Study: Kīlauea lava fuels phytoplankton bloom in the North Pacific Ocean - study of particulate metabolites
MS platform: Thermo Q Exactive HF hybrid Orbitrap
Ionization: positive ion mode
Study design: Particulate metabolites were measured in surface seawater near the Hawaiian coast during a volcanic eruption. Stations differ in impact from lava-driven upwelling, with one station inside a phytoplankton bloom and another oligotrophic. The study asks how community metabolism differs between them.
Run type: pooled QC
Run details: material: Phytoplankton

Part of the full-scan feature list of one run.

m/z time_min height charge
102.041 6.74 9.7e4 -
122.557 6.74 4.2e4 -
426.270 6.75 1.6e5 1
431.226 6.75 7.6e4 -
288.217 6.75 7.1e4 -
190.979 6.75 4.4e4 -
141.983 6.76 4.8e4 -
158.003 6.77 4.3e5 -
188.563 6.77 2.7e5 -
112.037 6.78 4.3e4 -
95.050 6.78 4.0e5 -
356.746 6.79 5.2e4 -
209.201 6.79 4.6e4 -
180.574 6.79 3.6e4 -
111.021 6.79 5.7e5 -
141.983 6.79 4.8e4 -
197.020 6.79 4.3e4 -
111.522 6.80 6.7e4 -
231.143 6.81 7.9e4 -
144.995 6.81 3.7e4 -
102.028 6.82 6.1e4 -
169.086 6.82 5.5e4 -
141.983 6.82 4.2e4 -
102.092 6.82 7.8e4 -
420.296 6.82 4.9e4 -
102.043 6.83 4.9e4 -
169.017 6.83 4.6e4 -
167.548 6.84 9.5e4 -
111.021 6.84 5.7e5 -
156.991 6.84 2.4e5 -
197.020 6.84 4.9e4 -
307.118 6.85 1.6e5 -
102.027 6.85 6.5e4 -
153.011 6.85 5.7e4 -
525.389 6.85 4.0e4 -
373.128 6.85 3.5e4 -
111.522 6.86 5.1e4 -
222.606 6.86 5.9e4 -
99.014 6.86 4.2e4 -
125.038 6.87 2.2e5 -
181.048 6.87 9.6e4 -
125.045 6.87 3.9e4 -
156.991 6.87 2.3e5 -
197.020 6.87 3.7e4 -
188.563 6.88 2.5e5 -
111.021 6.89 5.8e5 -
141.984 6.89 5.6e4 -
111.522 6.90 6.1e4 -
194.059 6.90 4.4e4 -
470.296 6.90 2.1e5 1
475.252 6.90 4.7e4 -
102.092 6.91 8.2e4 -
133.084 6.91 1.1e5 -
135.097 6.91 5.2e4 -
412.797 6.91 4.6e4 2
197.020 6.91 4.5e4 -
134.090 6.92 1.2e5 -
301.179 6.92 5.3e4 -
156.991 6.93 2.6e5 -
102.027 6.93 9.0e4 -
144.971 6.95 3.8e4 -
122.539 6.95 3.7e4 -
163.075 6.96 1.1e5 -
261.110 6.96 6.3e4 -
469.339 6.96 5.3e4 2
227.128 6.97 9.5e4 -
197.020 6.97 5.2e4 -
124.044 6.98 6.5e4 -
111.021 6.98 6.0e5 -
141.983 6.99 5.8e4 -
338.091 6.99 4.3e4 -
396.802 6.99 9.9e4 2
156.991 7.00 2.4e5 -
138.128 7.00 3.9e4 -
95.044 7.00 4.0e5 -
513.325 7.01 9.2e4 -
141.983 7.01 4.8e4 -
197.020 7.01 4.4e4 -
124.045 7.02 6.9e4 -
514.322 7.02 2.7e5 1
519.278 7.02 4.3e4 -
192.138 7.03 1.0e5 -
246.170 7.03 4.8e4 -
111.021 7.03 6.0e5 -
94.546 7.04 2.9e5 -
413.288 7.04 4.6e4 -
502.301 7.04 4.0e4 -
166.991 7.04 6.3e4 -
141.983 7.05 4.6e4 -
158.003 7.05 4.6e5 -
214.986 7.05 4.2e4 -
159.017 7.05 3.5e4 -
166.065 7.07 2.2e5 -
261.110 7.07 9.5e4 -
102.027 7.07 7.9e4 -
239.128 7.07 7.2e4 -
156.991 7.08 2.4e5 -
163.075 7.08 8.7e4 -
102.092 7.08 6.1e4 -
219.143 7.08 5.9e4 -
396.802 7.08 3.6e4 -
146.519 7.09 4.0e4 -
246.243 7.10 1.3e5 1
169.046 7.10 3.7e4 -
197.020 7.10 4.8e4 -
180.544 7.10 4.3e4 -
456.275 7.11 3.7e5 1
188.563 7.11 3.1e5 -
209.077 7.11 1.0e5 -
180.575 7.11 4.5e4 -
334.259 7.11 4.3e4 -
193.063 7.11 3.6e4 -
171.034 7.12 4.5e5 -
167.548 7.12 9.1e4 -
274.090 7.12 4.9e4 -
558.349 7.13 2.3e5 1
102.092 7.13 7.6e4 -
102.026 7.13 6.9e4 -
101.769 7.13 3.7e4 -
102.301 7.13 3.7e4 -
188.563 7.14 3.1e5 -
99.014 7.14 3.6e4 -
229.144 7.14 4.3e4 -
525.881 7.14 4.0e4 -
95.050 7.15 4.6e5 -
148.106 7.15 1.1e5 -
111.021 7.15 5.6e5 -
146.039 7.15 1.4e5 -
223.138 7.15 7.7e4 -
197.020 7.17 4.7e4 -
315.158 7.19 4.4e4 -
122.557 7.20 4.0e4 -
413.289 7.20 7.8e4 -
304.690 7.20 3.6e4 -
199.029 7.21 4.0e5 -
119.086 7.21 3.5e4 -
156.991 7.21 2.5e5 -
102.041 7.21 9.4e4 -
637.308 7.21 8.9e4 -
120.024 7.21 8.3e4 -
125.038 7.22 2.4e5 -
453.344 7.22 7.2e4 2
602.375 7.23 1.6e5 1
102.092 7.23 7.1e4 -
141.984 7.23 6.6e4 -
222.607 7.23 5.3e4 -
469.831 7.23 4.0e4 -
184.170 7.23 7.1e4 -
275.233 7.23 6.1e4 -
181.122 7.23 5.5e4 -
253.143 7.23 4.9e4 -
153.127 7.23 4.6e4 -
212.165 7.24 6.2e5 1
230.175 7.24 4.3e5 1
158.154 7.24 1.5e5 -
217.143 7.24 1.3e5 -
252.157 7.24 6.2e4 -
199.133 7.24 5.6e4 -
99.014 7.24 4.1e4 -
337.143 7.25 7.4e4 -
189.589 7.25 6.4e4 -
169.075 7.25 4.5e4 -
166.159 7.25 4.5e4 -
135.117 7.25 3.9e4 -
102.027 7.25 7.8e4 -
209.060 7.26 7.0e4 -
197.020 7.28 4.8e4 -
111.021 7.28 5.5e5 -
153.993 7.28 1.1e5 -
287.141 7.28 7.2e4 -
152.995 7.29 3.2e5 -
124.044 7.29 6.9e4 -
453.344 7.29 6.7e4 2
222.606 7.29 6.2e4 -
188.563 7.30 2.6e5 -
183.989 7.30 5.5e4 -
197.020 7.30 4.9e4 -
141.983 7.31 6.4e4 -
646.402 7.31 9.9e4 -
111.021 7.32 5.8e5 -
124.041 7.32 2.2e5 -
102.092 7.32 7.2e4 -
260.936 7.32 3.6e4 -
102.028 7.33 9.3e4 -
113.017 7.33 4.5e4 -
122.538 7.33 4.0e4 -
198.017 7.34 4.0e4 -
342.264 7.35 1.9e5 1
158.003 7.35 4.1e5 -
222.607 7.35 5.6e4 -
141.983 7.35 4.1e4 -
90.507 7.35 3.6e4 -
176.554 7.35 3.5e4 -
102.092 7.36 7.2e4 -
156.991 7.37 2.4e5 -
111.021 7.37 5.4e5 -
191.107 7.37 5.8e4 -
223.064 7.37 4.2e4 -
167.548 7.38 7.5e4 -
356.280 7.38 5.1e4 -
552.293 7.38 4.0e4 -
690.427 7.39 5.2e4 -
183.989 7.39 5.5e4 -
156.991 7.40 2.3e5 -
165.070 7.40 9.3e4 -
197.020 7.40 4.3e4 -
216.196 7.41 2.0e5 -
198.185 7.41 5.9e4 -
124.041 7.41 2.1e5 -
466.229 7.41 6.7e4 -
449.202 7.41 4.5e4 -
139.029 7.42 3.6e4 -
165.068 7.43 2.0e5 -
197.020 7.43 5.2e4 -
102.043 7.43 4.2e4 -
167.143 7.43 6.5e4 -
149.133 7.44 3.5e4 -
102.092 7.44 6.9e4 -
185.154 7.44 5.7e4 -
300.106 7.46 3.8e4 -
111.021 7.46 5.4e5 -
199.566 7.47 7.6e4 -
180.574 7.47 4.0e4 -
94.544 7.47 4.7e4 -
260.113 7.48 1.5e5 -
220.079 7.48 1.1e5 -
295.150 7.48 8.2e4 -
509.886 7.48 3.6e4 -
297.147 7.49 3.7e4 -
122.556 7.50 4.3e4 -
223.097 7.51 9.6e4 -
334.752 7.51 3.7e4 -
111.021 7.53 5.3e5 -
168.010 7.53 7.1e4 -
95.044 7.54 3.6e5 -
209.077 7.54 9.1e4 -
102.027 7.54 5.6e4 -
287.163 7.54 5.0e4 -
197.020 7.54 4.8e4 -
150.996 7.54 4.1e4 -
286.157 7.55 1.1e5 -
111.021 7.55 5.3e5 -
166.065 7.55 2.2e5 -
102.092 7.56 7.2e4 -
222.606 7.56 6.2e4 -
330.180 7.56 4.3e4 -
102.027 7.57 7.7e4 -
111.522 7.57 4.6e4 -
124.045 7.58 5.6e4 -
228.232 7.58 3.7e4 -
209.077 7.58 7.9e4 -
99.014 7.58 3.9e4 -
106.029 7.59 8.3e4 -
111.021 7.59 5.9e5 -
180.575 7.59 3.8e4 -
329.174 7.60 4.7e4 -
484.270 7.61 1.9e5 1
103.532 7.61 5.5e4 -
104.031 7.61 6.1e5 -
111.522 7.61 4.7e4 -
95.546 7.62 4.1e4 -
183.988 7.62 5.1e4 -
247.246 7.63 3.7e5 1
295.141 7.63 3.5e4 -
197.020 7.64 4.8e4 -
102.092 7.64 7.0e4 -
181.048 7.65 1.2e5 -
156.991 7.65 2.4e5 -
102.041 7.65 8.9e4 -
141.984 7.65 5.6e4 -
122.556 7.65 4.4e4 -
144.994 7.65 3.9e4 -
139.029 7.65 3.5e4 -
267.159 7.66 1.7e5 1
202.217 7.66 8.9e4 -
111.021 7.67 4.9e5 -
214.180 7.67 9.6e4 -
249.149 7.67 5.6e4 -
198.185 7.67 7.1e4 -
197.154 7.68 7.1e4 -
111.021 7.69 5.6e5 -
188.563 7.69 2.4e5 -
102.092 7.69 7.1e4 -
102.028 7.70 9.0e4 -
122.539 7.70 4.0e4 -
342.173 7.71 3.8e4 -
209.077 7.71 7.5e4 -
111.522 7.71 4.4e4 -
391.294 7.71 3.6e4 -
131.534 7.72 3.3e5 -
99.014 7.72 4.0e4 -
111.021 7.74 5.7e5 -
190.058 7.74 5.1e4 -
319.054 7.75 2.6e5 -
124.041 7.75 1.9e5 -
380.095 7.75 7.6e4 -
141.984 7.75 5.3e4 -
180.073 7.75 3.0e5 2
111.522 7.75 5.2e4 -
196.048 7.76 3.6e5 -
167.548 7.76 1.2e5 2
274.090 7.76 7.3e4 2
293.999 7.76 7.3e4 -
262.050 7.76 5.9e4 -
181.072 7.76 4.5e4 -
209.573 7.76 4.4e4 -
176.554 7.76 4.3e4 -
329.040 7.76 3.7e4 -
370.067 7.76 1.4e5 1
102.027 7.76 7.1e4 -
208.575 7.77 6.5e5 2
189.060 7.77 1.2e5 -
348.275 7.77 5.8e4 -
151.005 7.78 3.5e4 -
295.227 7.78 3.8e4 -
111.021 7.80 5.7e5 -
183.989 7.80 5.9e4 -
290.269 7.80 5.0e4 -
138.995 7.81 1.3e5 -
156.991 7.81 2.5e5 -
357.169 7.82 4.6e4 -
111.021 7.82 4.6e5 -
222.605 7.82 6.2e4 -
122.557 7.82 3.5e4 -
309.131 7.83 1.8e5 1
304.176 7.83 8.4e4 -
102.041 7.83 8.3e4 -
113.060 7.83 7.2e4 -
276.015 7.83 5.9e4 -
122.538 7.84 3.8e4 -
103.956 7.84 1.7e5 -
102.301 7.84 3.6e4 -
188.563 7.85 2.0e5 -
171.006 7.85 2.0e5 -
101.769 7.85 3.7e4 -
183.989 7.85 4.9e4 -
124.043 7.86 1.6e5 -
124.045 7.86 3.5e4 -
111.522 7.87 4.3e4 -
225.055 7.88 3.9e4 -
209.077 7.89 7.9e4 -
262.238 7.90 9.4e4 -
265.104 7.90 1.1e5 -
291.933 7.90 3.8e4 -
122.537 7.91 4.0e4 -
151.148 7.92 3.6e4 -
111.021 7.93 5.5e5 -
272.186 7.93 4.1e5 1
156.991 7.93 2.2e5 -
300.217 7.93 1.6e5 1
102.042 7.93 8.2e4 -
208.596 7.93 7.7e4 2
102.092 7.93 7.1e4 -
277.141 7.93 5.6e4 -
197.020 7.93 5.4e4 -
198.017 7.93 4.3e4 -
122.557 7.93 4.2e4 -
144.994 7.93 4.1e4 -
195.138 7.93 1.1e5 -
102.027 7.93 8.0e4 -
122.538 7.93 4.5e4 -
181.048 7.94 1.2e5 -
353.157 7.94 8.4e4 -
348.202 7.94 7.8e4 -
370.259 7.94 4.9e4 -
156.991 7.96 2.3e5 -
188.563 7.96 2.1e5 -
317.211 7.96 4.8e4 -
203.112 7.96 3.8e4 -
111.021 7.96 5.5e5 -
198.185 7.96 2.7e5 1
266.173 7.96 2.4e5 1
166.064 7.96 2.2e5 -
289.249 7.96 2.0e5 1
245.175 7.96 7.2e4 -
182.599 7.96 5.2e4 -
180.175 7.97 1.5e5 -
222.608 7.97 6.2e4 -
214.986 7.97 5.3e4 -
181.159 7.97 4.9e4 -
299.201 7.97 4.6e4 -
208.170 7.97 4.1e4 -
209.077 7.97 8.6e4 -
163.148 7.97 7.4e4 -
152.143 7.97 4.3e4 -
209.154 7.97 4.2e4 -
179.086 7.98 3.9e4 -
358.175 7.98 1.2e5 -
236.086 7.98 7.2e4 -
183.988 7.98 4.5e4 -
243.159 7.98 4.0e4 -
312.169 7.99 4.4e4 -
111.021 7.99 5.5e5 -
196.597 7.99 6.8e4 -
176.083 7.99 4.9e4 -
231.159 8.00 1.5e5 -
351.159 8.00 7.9e4 -
111.522 8.00 5.4e4 -
195.102 8.00 5.0e4 -
167.143 8.00 4.0e4 -
